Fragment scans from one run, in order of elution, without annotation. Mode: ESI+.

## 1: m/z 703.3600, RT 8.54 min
strong (>30%): 245.094 401.209 402.212 403.214
medium (5-30%): 189.031 190.034 241.062 242.066 246.097 247.099
weak (<5%): 243.067

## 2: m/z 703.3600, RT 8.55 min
strong (>30%): 401.252 402.177 403.124
medium (5-30%): 646.258
weak (<5%): 188.965 245.067 647.249

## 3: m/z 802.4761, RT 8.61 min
strong (>30%): 701.314
medium (5-30%): 702.328 709.389 739.292 740.324 742.381
weak (<5%): 717.338 784.432 785.512

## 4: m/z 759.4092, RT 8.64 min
strong (>30%): 401.209
medium (5-30%): 241.062 245.094 701.359
weak (<5%): 371.197

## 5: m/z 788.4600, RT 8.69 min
strong (>30%): 401.208 701.357
medium (5-30%): 184.073 241.062 245.093 371.199 788.459
weak (<5%): 508.999

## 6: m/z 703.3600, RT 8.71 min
strong (>30%): 245.094 246.097 401.209 402.212 403.214
medium (5-30%): 189.031 190.034 241.062 242.066 243.067 247.099
weak (<5%): 191.035 301.155 302.160

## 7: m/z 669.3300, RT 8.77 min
strong (>30%): 313.120 369.183 557.207 613.269 669.332
medium (5-30%): 181.026 245.094 283.109 370.186 614.274
weak (<5%): 189.031 383.198 501.144 558.209

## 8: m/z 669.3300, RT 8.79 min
strong (>30%): 613.187
medium (5-30%): 369.130 557.143

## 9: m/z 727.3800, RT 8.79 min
strong (>30%): 184.073 613.266 669.329
medium (5-30%): 127.078 135.117 187.147 189.795 278.067 330.732 371.160 453.978 465.487 538.084 557.213 595.805 670.322 698.039

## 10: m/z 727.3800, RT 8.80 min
strong (>30%): 669.252
medium (5-30%): 183.989 642.372 668.365 709.471
weak (<5%): 545.237 546.353 597.229 607.463 624.220 641.432 665.254 667.371

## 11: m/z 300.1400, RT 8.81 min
strong (>30%): 264.226 282.304 283.226
medium (5-30%): 97.988 159.152 168.063 185.928 194.069 200.060 211.969 240.867 245.089 258.257
weak (<5%): 171.185 183.848 200.953 216.043 238.280 254.158

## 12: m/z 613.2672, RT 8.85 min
strong (>30%): 313.120 369.183 557.206 613.269
medium (5-30%): 181.026 189.031 227.047 245.094 283.109 501.144
weak (<5%): 297.125 327.136

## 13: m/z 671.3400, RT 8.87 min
strong (>30%): 369.183 370.186 371.188 558.210 559.212 614.272 615.275 671.338
medium (5-30%): 181.026 245.093 283.109 284.113 313.120 314.124 315.126 557.207 613.264
weak (<5%): 182.029 246.097

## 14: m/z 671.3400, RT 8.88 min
strong (>30%): 614.251 615.162
medium (5-30%): 370.107 558.109 559.105 613.273
weak (<5%): 369.113 371.095

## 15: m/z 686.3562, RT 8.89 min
strong (>30%): 669.367
medium (5-30%): 271.271 424.191 431.103 520.704 571.141 601.342 623.596 626.130 627.237 668.470
weak (<5%): 226.879 249.145 341.201 378.362 402.286 411.377 450.773 555.163 565.295 581.504 602.195 604.293 611.374 612.431 621.888 625.127 628.400 640.386 651.582 677.467

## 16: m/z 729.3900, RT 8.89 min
strong (>30%): 670.295
medium (5-30%): 371.171 429.282 552.305 613.343 614.260 631.242 644.503 654.418 669.101 671.299 691.259 711.629
weak (<5%): 267.176 311.060 401.118 485.045 491.381 501.274 599.323 671.999 693.256 699.535 710.633 712.570

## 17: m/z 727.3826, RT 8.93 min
strong (>30%): 669.346
medium (5-30%): 406.872 642.084 683.453 709.470
weak (<5%): 399.016 413.292 422.371 447.453 599.663

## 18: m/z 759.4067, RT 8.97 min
strong (>30%): 184.073 401.209
medium (5-30%): 127.015 185.078 227.068 241.064 245.093 283.259 342.009 575.349 639.463 661.441 701.362
weak (<5%): 98.088 124.998 217.922 276.042 341.016 347.904 355.080 363.171 379.236 393.353 400.488 420.934 505.471 641.771 735.611 756.590

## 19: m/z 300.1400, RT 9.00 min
strong (>30%): 282.206 283.277
medium (5-30%): 111.934 114.111 126.162 154.168 168.192 198.251 217.263 237.190 240.175 254.204 258.055 264.231 271.831
weak (<5%): 110.921 184.195 209.174

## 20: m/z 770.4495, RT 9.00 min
strong (>30%): 102.127
weak (<5%): 184.073

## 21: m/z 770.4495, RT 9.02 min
strong (>30%): 546.373 656.421 669.443 685.439 693.387 752.318 753.361
medium (5-30%): 277.250 447.495 465.305 466.275 487.402 488.390 489.145 634.511 637.315 652.545 667.136 668.679 674.462 684.798 687.864 694.474 695.966 700.617 707.270 710.657 711.801 712.669 726.457 732.383 734.219 735.440 738.553 744.777 751.212

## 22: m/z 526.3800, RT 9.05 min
strong (>30%): 104.107 184.073 185.077
medium (5-30%): 105.110 186.078 508.367 526.377
weak (<5%): 507.363

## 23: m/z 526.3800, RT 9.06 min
strong (>30%): 507.397 508.278
medium (5-30%): 184.019 185.002

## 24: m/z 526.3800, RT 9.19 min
strong (>30%): 104.107 184.073 185.077 526.377
medium (5-30%): 105.110 186.077 508.366

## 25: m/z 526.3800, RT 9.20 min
strong (>30%): 508.325
medium (5-30%): 184.036 185.116 507.392
weak (<5%): 186.043 506.385

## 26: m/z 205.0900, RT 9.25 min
strong (>30%): 149.019
medium (5-30%): 104.065 144.988 147.057 163.001 164.015 187.150 188.130
weak (<5%): 109.090 120.972 135.064 176.219 177.103

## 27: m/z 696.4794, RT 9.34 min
strong (>30%): 664.432
medium (5-30%): 309.236 611.179 637.341 638.382 678.383 679.382
weak (<5%): 227.266 526.332 612.225

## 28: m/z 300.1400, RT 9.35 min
strong (>30%): 282.159 283.239
medium (5-30%): 109.046 137.081 138.896 168.194 199.936 212.146 213.257 214.000 215.198 216.164 223.036 240.188 241.171 254.163 258.268 264.222 268.305
weak (<5%): 84.108 95.051 157.099 198.891 218.257 230.954 256.278 280.716

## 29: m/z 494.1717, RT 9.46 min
strong (>30%): 475.424 476.368 477.413
medium (5-30%): 268.176 277.210 281.100 295.313 325.292 347.217 350.242 364.290 405.177 409.135 420.311 431.243 433.306 434.211 435.164 436.187 448.271 449.326 450.391 452.375 453.140 457.359 458.497 459.355 462.460 485.576
weak (<5%): 225.077 309.375 346.138 362.392 379.863 439.185 466.496

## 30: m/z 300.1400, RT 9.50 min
strong (>30%): 283.210
medium (5-30%): 90.064 97.080 122.987 155.065 157.169 159.056 166.002 167.971 205.064 212.126 240.050 242.015 245.261 253.195 257.019 258.010 264.213
weak (<5%): 113.906 123.964 128.060 181.996 192.132 226.084 271.993

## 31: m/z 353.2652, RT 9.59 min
strong (>30%): 109.079 151.152 193.125 230.166 317.288 335.315
medium (5-30%): 95.126 97.121 123.053 125.025 126.988 137.085 163.179 165.067 173.064 174.095 179.158 182.913 191.175 205.171 207.220 219.197 221.221 233.098 235.176 237.223 265.249 275.320 279.126 291.299 293.276 295.085 307.257 309.369 311.225 336.298

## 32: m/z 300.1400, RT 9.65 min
strong (>30%): 282.246 283.106
medium (5-30%): 123.024 127.019 194.014 196.137 198.999 211.236 229.154 232.228 236.063 240.250 253.154 259.007 264.275
weak (<5%): 112.081 118.882 124.949 168.074 173.095 200.238 213.222 284.353 286.099 292.855

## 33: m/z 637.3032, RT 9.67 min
strong (>30%): 581.226
medium (5-30%): 184.023 306.888 393.039 525.102
weak (<5%): 337.143 356.186 469.152 619.382 628.884

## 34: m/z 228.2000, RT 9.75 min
strong (>30%): 175.076 193.082 211.103
medium (5-30%): 210.177
weak (<5%): 97.076

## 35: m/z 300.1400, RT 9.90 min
strong (>30%): 282.205 283.216
medium (5-30%): 97.127 110.970 134.988 157.139 165.014 174.220 200.246 214.940 239.250 254.279 258.231 264.275 271.089
weak (<5%): 84.104 100.140 158.099 158.999 170.188 201.141 208.242 230.293 245.168 269.294

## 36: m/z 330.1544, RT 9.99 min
strong (>30%): 207.193 313.215
medium (5-30%): 123.968 139.056 145.143 169.053 186.193 197.177 206.056 254.178 255.713 258.163 269.229 270.244 271.177 272.119 284.175 289.214 295.173 311.368 312.242
weak (<5%): 99.100 141.158 187.079 192.942 236.068 245.164 246.085 249.085 262.150

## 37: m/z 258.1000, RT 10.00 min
strong (>30%): 240.166 241.090
medium (5-30%): 104.069 113.085 146.000 168.156 180.088 182.056 198.181 212.062 213.194 222.144
weak (<5%): 125.001 127.953 140.163 144.979 155.103 158.198 160.014 166.163 169.149 181.136 186.056

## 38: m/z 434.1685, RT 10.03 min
strong (>30%): 236.976 385.009
medium (5-30%): 416.375 417.011
weak (<5%): 384.095

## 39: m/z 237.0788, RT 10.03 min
strong (>30%): 104.071 218.111 219.203
medium (5-30%): 73.089 87.074 105.144 108.999 123.040 135.092 145.131 163.159 170.978 177.098 179.174 201.036 207.104 209.218
weak (<5%): 113.022 136.974 167.032 223.262

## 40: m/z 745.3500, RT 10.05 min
strong (>30%): 687.354 727.473
medium (5-30%): 660.470 684.754 685.408 686.665 701.571 726.675 728.531
weak (<5%): 184.003 401.068 659.782

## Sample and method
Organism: Homo sapiens
MS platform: LTQ Velos ETD
Study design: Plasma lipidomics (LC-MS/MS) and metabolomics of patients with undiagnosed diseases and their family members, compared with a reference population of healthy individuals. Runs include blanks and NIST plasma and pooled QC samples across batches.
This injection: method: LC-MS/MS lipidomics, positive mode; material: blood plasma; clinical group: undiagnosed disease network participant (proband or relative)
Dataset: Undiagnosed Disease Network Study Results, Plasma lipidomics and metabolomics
